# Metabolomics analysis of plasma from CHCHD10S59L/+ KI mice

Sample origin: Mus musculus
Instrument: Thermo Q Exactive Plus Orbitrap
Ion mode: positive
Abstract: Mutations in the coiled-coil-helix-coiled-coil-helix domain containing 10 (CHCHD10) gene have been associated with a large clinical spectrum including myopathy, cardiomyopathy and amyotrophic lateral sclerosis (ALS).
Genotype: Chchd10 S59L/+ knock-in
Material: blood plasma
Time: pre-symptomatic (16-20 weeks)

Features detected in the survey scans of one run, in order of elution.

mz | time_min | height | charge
364.122 | 5.68 | 1.2e6 | 1
115.124 | 5.70 | 4.1e5 | -
315.229 | 5.71 | 3.3e5 | 1
215.176 | 5.76 | 8.6e5 | 1
174.124 | 5.76 | 6.4e5 | 1
116.108 | 5.77 | 3.3e5 | -
559.333 | 5.78 | 7.6e5 | 1
287.234 | 5.80 | 8.7e5 | -
363.229 | 5.80 | 5.2e5 | 1
130.160 | 5.81 | 5.7e5 | -
112.076 | 5.83 | 5.9e5 | -
335.198 | 5.85 | 7.2e5 | 1
325.250 | 5.85 | 9.6e5 | 1
112.076 | 5.86 | 5.7e5 | -
59.061 | 5.86 | 3.9e5 | -
594.429 | 5.88 | 4.6e5 | 1
142.065 | 5.88 | 3.6e5 | -
72.082 | 5.89 | 1.1e6 | -
191.107 | 5.89 | 7.9e5 | 1
305.135 | 5.89 | 5.3e5 | -
456.334 | 5.89 | 3.8e5 | -
226.144 | 5.90 | 1.2e6 | 1
115.055 | 5.90 | 4.9e5 | -
124.087 | 5.90 | 4.4e5 | -
117.058 | 5.90 | 7.8e5 | -
374.209 | 5.90 | 5.4e5 | -
143.073 | 5.91 | 7.5e5 | -
70.066 | 5.91 | 5.3e5 | -
114.092 | 5.91 | 6.1e5 | -
158.118 | 5.91 | 5.8e5 | -
409.189 | 5.91 | 5.0e5 | 1
221.093 | 5.91 | 4.1e5 | -
237.088 | 5.91 | 3.9e5 | 1
162.076 | 5.92 | 2.0e6 | 1
157.076 | 5.92 | 1.8e6 | -
144.066 | 5.92 | 1.4e6 | 1
158.084 | 5.92 | 8.7e5 | -
380.097 | 5.92 | 7.8e5 | 1
218.093 | 5.92 | 7.1e5 | 1
337.213 | 5.92 | 6.6e5 | 1
577.413 | 5.92 | 6.5e5 | 1
206.095 | 5.92 | 3.9e5 | -
546.231 | 5.92 | 3.2e5 | -
170.060 | 5.92 | 2.2e6 | 1
130.066 | 5.92 | 1.5e6 | 1
243.054 | 5.92 | 1.1e6 | 1
160.076 | 5.92 | 8.0e5 | -
145.076 | 5.92 | 7.7e5 | -
142.066 | 5.92 | 7.6e5 | -
115.055 | 5.92 | 6.4e5 | -
346.156 | 5.92 | 3.7e5 | 1
132.102 | 5.93 | 1.9e6 | 1
149.101 | 5.93 | 7.5e5 | -
166.087 | 5.93 | 6.8e5 | -
366.276 | 5.93 | 5.2e5 | -
94.066 | 5.93 | 4.5e5 | -
136.076 | 5.93 | 4.1e5 | -
209.093 | 5.93 | 2.3e6 | 1
192.066 | 5.93 | 1.1e6 | 1
120.081 | 5.93 | 4.2e5 | -
323.234 | 5.94 | 5.8e5 | 1
86.061 | 5.94 | 7.5e5 | -
231.075 | 5.94 | 5.4e5 | -
60.045 | 5.94 | 3.8e5 | -
83.061 | 5.95 | 1.3e6 | -
475.134 | 5.95 | 7.2e5 | 1
230.125 | 5.95 | 5.3e5 | -
316.249 | 5.96 | 8.1e5 | 1
74.061 | 5.96 | 4.5e5 | -
362.243 | 5.96 | 6.0e5 | 1
86.061 | 5.96 | 5.8e5 | -
317.050 | 5.96 | 3.4e5 | 1
385.037 | 5.97 | 8.8e5 | 1
72.082 | 5.98 | 1.7e6 | 1
296.170 | 5.98 | 3.4e5 | -
80.949 | 5.99 | 6.5e5 | -
86.061 | 5.99 | 5.5e5 | -
215.126 | 6.00 | 3.3e5 | -
248.126 | 6.00 | 1.8e6 | 1
173.079 | 6.00 | 5.5e5 | -
174.124 | 6.01 | 9.4e5 | 1
217.105 | 6.01 | 4.7e5 | -
347.231 | 6.01 | 4.4e5 | -
160.097 | 6.02 | 4.5e5 | -
799.834 | 6.06 | 3.3e5 | -
737.863 | 6.06 | 3.2e5 | -
668.872 | 6.07 | 8.5e5 | -
704.871 | 6.07 | 7.1e5 | -
82.946 | 6.07 | 5.3e5 | -
354.896 | 6.07 | 3.8e5 | -
184.059 | 6.07 | 3.4e5 | -
159.968 | 6.08 | 2.1e6 | -
420.886 | 6.08 | 1.4e6 | -
488.874 | 6.08 | 1.1e6 | -
556.862 | 6.08 | 1.0e6 | -
218.920 | 6.08 | 8.5e5 | -
692.837 | 6.08 | 6.0e5 | -
760.825 | 6.08 | 4.7e5 | -
422.883 | 6.08 | 4.5e5 | -
839.845 | 6.08 | 8.6e5 | -
160.969 | 6.08 | 8.2e5 | -
61.041 | 6.08 | 7.0e5 | -
156.063 | 6.09 | 3.4e5 | -
840.847 | 6.10 | 3.4e5 | -
170.079 | 6.10 | 1.4e6 | 1
80.949 | 6.10 | 1.3e6 | -
352.899 | 6.10 | 9.7e5 | -
805.350 | 6.10 | 9.4e5 | -
771.356 | 6.10 | 9.3e5 | -
737.362 | 6.10 | 7.3e5 | -
839.344 | 6.10 | 5.2e5 | -
228.085 | 6.10 | 4.2e5 | -
490.871 | 6.10 | 3.6e5 | -
172.095 | 6.10 | 2.2e6 | 1
624.850 | 6.10 | 7.6e5 | -
703.368 | 6.10 | 5.5e5 | -
132.004 | 6.11 | 1.4e6 | -
90.968 | 6.11 | 6.8e5 | -
92.982 | 6.11 | 4.6e5 | -
90.987 | 6.12 | 3.6e5 | -
135.003 | 6.12 | 3.3e5 | -
211.070 | 6.14 | 2.3e6 | 1
230.064 | 6.14 | 2.1e6 | 1
327.117 | 6.14 | 1.5e6 | 1
83.061 | 6.15 | 9.2e5 | -
202.069 | 6.15 | 8.2e5 | -
342.141 | 6.15 | 3.8e5 | -
72.082 | 6.16 | 6.1e5 | -
645.301 | 6.16 | 4.2e5 | 1
623.319 | 6.17 | 5.3e5 | 1
583.326 | 6.17 | 4.3e5 | 1
83.061 | 6.17 | 1.0e6 | -
61.041 | 6.19 | 7.1e5 | -
86.061 | 6.20 | 5.4e5 | -
72.082 | 6.21 | 1.1e6 | -
74.097 | 6.21 | 1.2e6 | -
61.041 | 6.21 | 7.6e5 | -
132.102 | 6.22 | 1.4e6 | -
332.040 | 6.22 | 5.0e5 | 1
288.076 | 6.22 | 3.6e5 | -
310.058 | 6.23 | 5.2e5 | -
167.093 | 6.23 | 7.7e5 | -
123.056 | 6.24 | 1.9e6 | 1
72.082 | 6.24 | 9.7e5 | -
270.065 | 6.24 | 8.4e5 | 1
288.038 | 6.24 | 7.7e5 | -
266.056 | 6.24 | 1.4e6 | 1
414.014 | 6.24 | 1.2e6 | 1
549.989 | 6.24 | 9.9e5 | 1
310.020 | 6.24 | 6.2e5 | -
617.977 | 6.24 | 6.0e5 | 1
267.117 | 6.25 | 1.3e6 | 1
482.001 | 6.25 | 1.1e6 | 1
278.038 | 6.25 | 1.2e6 | -
753.953 | 6.25 | 3.2e5 | -
533.088 | 6.26 | 6.0e5 | -
107.050 | 6.26 | 4.0e5 | -
685.965 | 6.26 | 3.8e5 | -
669.063 | 6.26 | 3.7e5 | 1
465.100 | 6.27 | 2.0e6 | 1
86.061 | 6.27 | 5.4e5 | -
601.075 | 6.27 | 4.3e5 | -
288.218 | 6.27 | 2.3e6 | 1
397.113 | 6.27 | 1.5e6 | -
149.060 | 6.27 | 1.3e6 | -
559.333 | 6.28 | 7.3e5 | 1
190.087 | 6.28 | 5.3e5 | -
102.047 | 6.28 | 4.2e5 | -
61.041 | 6.28 | 9.1e5 | -
131.050 | 6.28 | 8.9e5 | 1
74.061 | 6.28 | 5.3e5 | -
398.116 | 6.28 | 3.3e5 | -
584.174 | 6.29 | 4.2e5 | -
118.066 | 6.29 | 1.8e6 | -
248.126 | 6.29 | 8.8e5 | 1
327.117 | 6.31 | 5.0e5 | -
289.101 | 6.32 | 1.0e6 | 1
577.413 | 6.32 | 5.2e5 | 1
230.064 | 6.32 | 5.7e5 | -
211.069 | 6.32 | 5.6e5 | -
366.276 | 6.32 | 3.6e5 | 1
295.203 | 6.33 | 7.4e5 | 1
362.243 | 6.33 | 6.3e5 | 1
222.150 | 6.33 | 3.5e5 | 1
317.185 | 6.33 | 8.7e5 | 1
124.087 | 6.33 | 4.5e5 | -
158.118 | 6.34 | 6.5e5 | 1
181.109 | 6.34 | 6.9e5 | 1
282.230 | 6.34 | 5.0e5 | 1
144.066 | 6.35 | 1.3e6 | 1
113.072 | 6.35 | 7.8e5 | 1
114.092 | 6.35 | 5.5e5 | 1
59.061 | 6.35 | 3.8e5 | -
158.154 | 6.36 | 4.3e5 | -
129.103 | 6.36 | 3.3e5 | -
85.065 | 6.36 | 3.8e5 | -
136.112 | 6.37 | 6.4e5 | -
172.170 | 6.37 | 4.3e5 | 1
194.118 | 6.37 | 3.9e5 | -
130.160 | 6.37 | 3.8e5 | -
